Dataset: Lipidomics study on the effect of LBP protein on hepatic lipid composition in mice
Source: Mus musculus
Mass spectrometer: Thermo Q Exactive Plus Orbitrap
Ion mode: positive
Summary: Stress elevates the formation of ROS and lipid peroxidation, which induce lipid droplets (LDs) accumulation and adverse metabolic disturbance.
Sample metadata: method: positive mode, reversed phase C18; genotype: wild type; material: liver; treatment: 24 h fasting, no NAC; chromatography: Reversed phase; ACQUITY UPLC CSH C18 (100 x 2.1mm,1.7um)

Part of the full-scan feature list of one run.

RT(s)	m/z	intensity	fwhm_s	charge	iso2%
565	547.3977	4.4e6	5	-	-
565	1629.1959	2.6e6	5	-	-
565	736.5739	2.2e6	3	-	-
565	800.6046	2.1e6	10	-	-
565	650.5346	1.6e6	7	-	-
565	1595.1704	1.5e6	5	-	-
566	835.6756	8.7e6	8	-	-
566	1644.1893	7.0e6	5	1	67
566	1576.1270	6.9e6	7	1	48
566	954.6033	5.6e6	7	1	-
566	1592.1572	4.8e6	11	1	-
566	1618.1723	4.2e6	7	1	50
566	202.6469	1.4e6	16	-	-
566	209.3991	1.4e6	5	-	-
566	202.6521	1.2e6	6	-	-
568	208.9034	1.1e7	7	-	-
568	835.0308	4.1e6	8	1	-
568	836.5315	3.8e6	6	-	-
568	835.4535	2.0e6	7	-	-
568	1616.1574	1.5e6	11	-	-
568	417.2934	1.4e6	4	-	-
568	1598.1120	1.4e6	7	1	-
569	799.6025	5.5e6	12	-	-
569	1575.1168	9.5e5	8	-	-
570	1448.0427	3.5e6	3	-	-
570	746.5091	2.0e6	4	-	-
570	1626.1451	1.9e6	7	-	-
571	615.4976	1.1e7	6	-	-
571	670.5394	4.0e6	5	1	-
571	872.5543	1.7e6	6	-	-
571	838.5584	1.5e6	13	-	-
572	1588.1276	5.2e6	6	1	42
572	637.4789	3.7e6	4	-	-
572	1584.1320	2.7e6	5	1	73
572	1479.0580	2.4e6	4	-	-
572	613.5179	2.4e6	5	-	-
572	1474.0614	1.5e6	4	-	-
573	703.4694	5.9e6	4	1	-
573	385.2725	4.1e6	5	-	-
573	647.5032	2.4e6	6	1	-
573	863.6292	1.7e6	5	-	-
574	815.5602	1.3e6	7	-	-
575	770.6039	8.8e6	6	1	-
575	1484.0999	4.0e6	6	1	54
575	772.5226	3.6e6	6	-	-
575	1458.0863	3.2e6	5	1	-
575	1488.0990	3.1e6	5	1	-
576	1527.1119	3.3e6	4	1	-
576	1492.1237	3.2e6	8	1	-
576	1501.0942	1.2e6	5	-	-
577	1465.1665	6.7e6	4	1	-
577	1544.1587	5.6e6	5	1	-
577	606.5095	4.4e6	10	1	-
577	1526.1118	2.2e6	7	-	-
577	1516.1216	1.8e6	6	1	-
577	753.5866	1.7e6	4	-	-
578	776.5567	7.5e6	7	1	-
579	820.5837	1.0e7	6	1	-
579	658.5395	7.2e6	5	-	-
579	822.5969	4.9e6	5	1	-
579	840.5728	2.1e6	11	1	-
579	1510.1164	1.6e6	7	1	-
579	1514.1082	1.5e6	7	-	-
581	798.5995	1.1e7	7	1	-
581	1594.1744	5.9e6	7	1	-
581	1518.1421	3.7e6	9	1	-
582	708.5542	8.3e6	6	1	-
582	1542.1412	3.3e6	5	1	-
583	301.2308	4.7e6	15	-	-
583	380.2858	2.1e6	4	-	-
583	932.6172	1.5e6	8	-	-
584	700.5267	7.0e6	6	-	-
586	930.6037	4.9e6	6	-	-
586	811.0098	2.8e6	6	-	-
587	202.9031	7.5e6	9	-	-
587	810.1690	2.8e6	6	-	-
587	893.6721	2.7e6	7	-	-
588	301.2226	8.1e6	4	-	-
588	757.6199	2.7e6	11	-	-
588	1568.1581	1.7e6	11	-	-
589	818.5659	1.1e7	7	1	-
589	1646.2081	5.6e6	6	1	45
589	1628.1561	3.7e6	5	1	38
591	814.5319	4.6e6	11	1	-
591	605.5497	2.4e6	5	-	-
592	708.5552	9.1e6	7	1	-
592	783.6362	4.3e6	8	1	-
592	1693.1421	4.2e6	6	-	-
592	849.6173	2.4e6	6	-	-
592	756.5517	1.8e6	8	-	-
593	560.4997	3.0e6	4	-	-
593	926.6090	2.4e6	4	-	-
594	783.5722	1.0e7	7	-	-
594	361.2726	3.5e6	4	-	-
594	767.5382	1.6e6	7	-	-
594	780.5510	1.5e6	12	-	-
594	776.5584	8.5e5	5	-	-
595	818.6039	1.1e7	5	1	-
595	809.6512	7.2e6	5	-	-
595	1560.0963	2.5e6	9	-	-
595	813.5418	2.5e6	5	-	-
595	840.5722	2.2e6	12	-	-
595	836.5419	2.0e6	12	-	-
595	862.6286	2.0e6	9	-	-
595	627.5344	1.5e6	4	-	-
596	1546.1735	8.8e6	10	1	50
596	750.5418	6.8e6	5	1	-
596	794.6006	3.9e6	4	-	-
597	1555.1468	7.4e6	4	-	-
597	692.5212	4.3e6	5	-	-
598	667.5297	4.9e6	5	-	-
598	1545.1621	2.0e6	12	-	-
599	393.2932	1.9e6	4	-	-
599	393.0426	1.8e6	5	-	-
599	724.5172	1.5e6	7	-	-
599	887.7187	1.5e6	9	-	-
600	748.5840	5.1e6	9	1	-
600	797.5854	4.3e6	8	-	-
600	1450.0477	2.9e6	4	-	-
600	1594.1657	2.0e6	7	-	-
600	757.5566	1.4e6	12	-	-
601	1343.9289	5.0e6	5	-	-
601	726.5429	4.5e6	6	1	-
601	564.5336	2.9e6	7	-	-
601	1544.1579	2.7e6	12	-	-
603	1504.1296	7.5e6	6	1	51
603	736.5411	3.3e6	6	-	-
603	301.2212	3.0e6	8	-	-
604	573.4863	4.0e6	5	-	-
604	812.5390	3.5e6	14	1	-
604	577.5175	2.6e6	5	-	-
605	733.6207	8.1e6	5	1	-
605	738.5420	6.7e6	4	1	-
605	708.5544	2.7e6	5	1	-
605	311.2569	2.2e6	11	-	-
605	810.6464	2.2e6	4	-	-
606	1486.0813	7.2e6	4	1	55
606	1560.0923	3.7e6	5	1	-
606	875.7857	1.9e6	7	-	-
607	790.5316	6.7e6	14	1	-
607	768.1591	2.5e6	7	-	-
607	1528.1254	2.5e6	9	1	-
607	855.6579	1.9e6	11	-	-
608	869.6709	5.1e6	8	1	-
608	384.0185	3.0e6	6	2	-
608	736.5765	2.1e6	14	-	-
608	384.2844	1.3e6	4	-	-
609	384.2694	2.7e6	6	-	-
610	820.6190	9.0e6	9	1	-
610	796.6191	8.2e6	12	1	-
610	768.4459	4.1e6	7	-	-
610	769.4890	4.1e6	7	-	-
610	1386.0636	1.8e6	6	-	-
612	791.6112	3.5e6	5	-	-
612	263.2361	3.2e6	5	-	-
612	1256.0001	3.2e6	7	1	-
612	635.4932	3.1e6	6	-	-
612	335.2570	2.6e6	11	-	-
612	1500.9335	1.5e6	4	-	-
613	662.5716	1.1e7	8	1	13
613	655.4690	1.1e7	8	1	15
613	822.6341	8.8e6	6	1	-
613	1482.9004	5.6e6	5	1	-
613	772.5807	4.8e6	12	1	-
613	771.6345	2.4e6	5	-	-
614	634.5889	6.0e6	9	-	-
614	682.5395	4.2e6	7	1	-
614	862.6298	2.2e6	11	1	-
615	1456.8855	9.5e6	5	1	41
615	740.5212	2.4e6	30	-	-
615	765.5770	1.7e6	8	-	-
616	1580.1598	6.6e6	5	1	49
616	203.1502	5.0e6	5	-	-
616	203.1564	3.2e6	6	-	-
616	1473.9113	3.1e6	5	1	-
616	203.4012	2.5e6	5	-	-
616	203.4070	1.7e6	7	-	-
617	820.5814	8.6e5	6	-	-
618	1556.1590	6.9e6	6	1	48
618	1526.1120	1.1e6	8	-	-
619	766.5343	8.6e6	12	1	-
619	1520.0989	6.9e6	5	1	48
619	1518.1437	2.2e6	6	1	-
619	1530.1432	2.0e6	6	1	-
619	802.5746	1.3e6	5	-	-
619	831.6550	1.3e6	10	-	-
619	902.6072	1.0e6	8	-	-
620	1496.1003	6.4e6	5	1	51
620	594.5809	4.4e6	6	1	-
620	845.6713	2.9e6	7	1	-
620	1510.0797	1.8e6	5	1	-
621	797.6524	9.2e6	6	1	15
621	1550.1103	3.5e6	5	1	57
621	1568.1609	2.1e6	5	1	60
621	829.6769	1.3e6	7	-	-
621	1504.1241	1.2e6	7	-	-
621	206.1505	1.2e6	5	-	-
622	609.5275	8.2e6	5	-	-
622	839.6309	6.6e6	15	-	-
622	850.6295	3.7e6	5	1	-
622	884.5994	2.0e6	4	-	-
622	837.5442	1.1e6	43	-	-
622	726.5412	1.1e6	5	-	-
624	771.6356	3.4e6	5	-	-
624	613.4792	3.1e6	5	1	-
624	846.5958	2.0e6	7	1	-
624	742.5708	1.4e6	9	-	-
624	632.5244	1.2e6	11	1	-
625	584.5594	1.3e6	6	-	-
625	863.6335	1.1e6	4	-	-
625	679.4690	9.8e6	6	1	-
625	768.5824	3.3e6	6	-	-
627	672.5551	2.9e6	6	1	-
627	311.2360	2.1e6	10	1	-
627	623.5026	1.9e6	9	1	-
627	756.5512	1.6e6	27	-	-
627	849.7708	8.9e5	9	-	-
627	596.5239	9.3e6	5	1	-
627	688.5859	7.6e6	6	1	15
627	385.2726	5.0e6	10	1	-
627	812.5429	3.2e6	18	-	-
627	625.5170	1.7e6	7	1	-
627	646.5399	1.5e6	13	1	-
627	293.2255	1.1e6	8	-	-
627	741.5239	9.1e5	6	-	-
627	1306.0119	8.8e5	8	-	-
627	840.5716	8.4e5	13	-	-
629	643.5288	1.0e7	6	1	11
629	552.5336	1.0e7	5	1	-
629	534.5229	4.4e6	6	1	-
629	820.5820	2.4e6	9	-	-
629	363.2883	2.3e6	6	-	-
629	649.5188	2.1e6	8	1	-
629	601.4792	1.8e6	6	-	-
630	818.6013	2.1e6	7	1	-
630	904.5889	9.7e5	20	-	-
630	538.5183	8.5e5	13	-	-
630	520.5070	7.1e5	10	-	-
631	754.5724	1.1e7	5	1	9
631	822.6349	8.1e6	7	1	-
631	750.5563	1.2e6	17	-	-
631	726.6012	7.6e5	5	-	-
631	641.5484	6.0e5	4	-	-
632	770.6035	3.2e6	7	1	-
632	836.5421	2.0e6	32	-	-
632	813.5460	1.8e6	17	-	-
632	684.8782	7.1e5	6	-	-
632	804.5879	6.9e5	6	-	-
632	766.6092	9.1e6	6	1	9
632	653.5497	1.5e6	5	-	-
632	742.5372	1.4e6	19	-	-
634	736.5857	7.8e6	5	1	20
634	822.5954	7.2e6	6	1	-
634	780.5861	4.6e6	7	1	-
634	816.5476	3.2e6	5	1	-
634	888.6453	2.0e6	5	1	-
634	200.1503	1.7e6	6	-	-
634	200.1561	1.3e6	6	-	-
634	1594.1720	1.3e6	6	1	-
634	1562.1120	1.1e6	4	1	-
634	792.6240	9.9e5	9	-	-
634	587.5027	8.8e5	6	-	-
634	200.4013	8.7e5	5	-	-
634	200.4067	6.9e5	5	-	-
635	1564.1240	2.1e6	7	1	44
635	209.6541	1.1e6	7	-	-
635	1570.1740	9.3e5	6	-	-
636	860.6118	4.6e6	7	1	-
636	627.4953	3.1e6	8	1	-
636	1540.1254	2.2e6	6	1	-
636	629.5492	2.0e6	7	1	-
636	884.6109	1.1e6	5	-	-
636	643.4692	8.4e5	7	-	-
636	1608.1884	8.3e5	7	1	-
636	209.6601	6.6e5	8	-	-
636	871.6848	6.1e5	5	-	-
636	724.5255	5.0e5	9	-	-
637	620.4880	7.3e6	6	1	-
637	597.4117	5.0e6	6	1	-
637	1166.8776	1.5e6	5	1	-
637	613.3859	9.5e5	5	-	-
637	1263.9321	9.4e5	5	-	-
637	662.5337	7.5e5	5	-	-
638	874.7829	1.1e7	5	1	-
638	876.7982	7.5e6	5	1	-
638	764.5208	6.9e6	5	1	-
638	900.7988	5.8e6	5	1	-
638	902.8135	5.5e6	5	1	-
638	872.7677	4.9e6	5	1	-
638	732.5527	4.8e6	10	1	-
638	898.7827	4.0e6	5	1	-
638	809.5842	4.0e6	34	-	-
638	848.6510	3.7e6	8	1	14
638	832.5808	3.6e6	17	1	-
638	848.7668	3.6e6	5	1	-
638	904.8277	3.1e6	5	1	-
638	716.5252	2.5e6	8	1	-
638	896.7672	2.4e6	5	1	-
638	780.5485	2.3e6	12	1	-
638	850.7817	1.8e6	5	-	-
638	922.7825	1.8e6	6	-	-
638	928.8290	1.7e6	5	1	-
638	926.8129	1.6e6	5	1	-
638	924.7968	1.5e6	7	1	-
638	846.7509	1.2e6	4	-	-
638	928.6253	1.2e6	5	1	-
638	870.7549	1.1e6	7	-	-
638	712.2340	1.0e6	6	-	-
638	920.7668	8.6e5	15	-	-
638	828.5486	8.4e5	26	-	-
638	757.5534	8.3e5	11	-	-
638	713.2345	8.3e5	6	-	-
638	578.5494	6.8e5	6	-	-
638	948.7974	6.6e5	8	-	-
638	731.6040	6.5e5	13	-	-
638	714.2322	6.2e5	3	-	-
638	905.5907	5.6e5	6	-	-
638	365.1946	5.1e5	5	-	-
639	702.5424	8.0e6	7	1	-
639	715.5266	2.2e6	8	-	-
639	1522.1147	1.4e6	7	1	-
639	1520.1014	8.6e5	6	1	-
639	502.2918	8.2e5	5	-	-
639	1546.1163	7.4e5	4	-	-
639	585.5642	5.8e5	4	-	-
639	391.2831	4.9e5	21	-	-
640	774.5394	5.2e6	6	1	-
640	1534.1169	3.7e6	5	1	55
640	1504.1066	2.9e6	6	1	-
640	611.5403	1.6e6	7	-	-
640	853.6772	1.2e6	6	1	-
640	794.6024	8.5e5	12	-	-
640	731.5002	7.7e5	8	-	-
640	1530.1299	7.4e5	9	1	-
640	716.5946	7.1e5	7	-	-
640	1161.7333	6.8e5	19	-	-
640	739.6038	6.4e5	14	-	-
640	1510.1165	6.0e5	5	-	-
640	1526.1071	5.4e5	5	-	-
640	496.3386	4.9e5	8	-	-
641	864.6421	7.6e6	13	1	14
641	642.5813	3.4e6	6	1	-
641	804.5503	2.9e6	7	1	-
641	641.5493	1.4e6	6	-	-
641	1553.1308	7.8e5	7	-	-
641	795.6067	7.6e5	7	-	-
641	602.5153	6.7e5	6	-	-
641	1548.1273	4.8e5	6	-	-
643	301.2153	4.1e6	6	1	-
643	574.4824	1.1e6	5	-	-
643	834.6365	9.6e5	5	1	-
644	1210.7337	6.2e5	7	-	-
645	785.5841	6.2e6	14	-	-
645	648.5555	4.6e6	7	1	-
645	523.5074	1.7e6	6	-	-
645	523.4494	9.3e5	11	-	-
645	541.4597	9.1e5	11	-	-
645	806.6330	7.9e5	15	-	-
645	741.5278	5.8e5	8	-	-
646	669.5441	9.9e6	6	1	15
646	707.5005	5.4e6	7	1	19
646	389.3039	2.4e6	4	1	-
646	850.6276	1.4e6	13	-	-
646	1525.1942	1.4e6	4	1	-
646	651.5341	1.0e6	13	-	-
646	763.5205	9.1e5	4	-	-
647	337.2726	7.8e6	8	-	-
647	1470.9004	6.6e6	7	1	40
647	807.6337	4.0e6	7	1	-
647	655.4693	3.0e6	10	1	-
647	1487.9282	2.3e6	6	1	-
647	944.7009	1.8e6	7	1	-
647	1550.2027	1.7e6	11	1	52
647	1178.7592	1.3e6	25	1	-
647	1493.8856	1.0e6	4	-	-
647	800.5551	9.4e5	8	1	-
647	1309.0328	6.8e5	8	-	-
648	313.2726	8.7e6	7	1	-
648	617.5131	6.7e6	8	1	10
648	918.6841	4.0e6	6	1	-
648	361.2725	2.8e6	9	1	-
648	742.6106	2.2e6	8	1	-
648	704.5568	1.7e6	6	-	-
648	287.2358	1.2e6	7	-	-
648	269.2255	8.2e5	10	-	-
648	824.6531	7.3e5	8	-	-
650	1187.7478	7.5e6	26	1	30
650	781.6201	7.0e6	6	1	14
650	826.6292	4.8e6	7	1	17
650	599.5025	4.1e6	29	1	-
650	589.4792	2.6e6	5	1	-
650	625.5179	2.5e6	5	1	-
650	1548.2493	1.0e6	4	-	-
650	1556.1582	6.6e5	12	-	-
651	681.4840	6.1e6	8	1	16
651	584.5231	4.3e6	5	1	-
651	301.2306	2.0e6	9	-	-
651	690.5896	1.4e6	8	-	-
651	1169.7377	1.4e6	25	-	-
651	788.2108	9.6e5	11	-	-
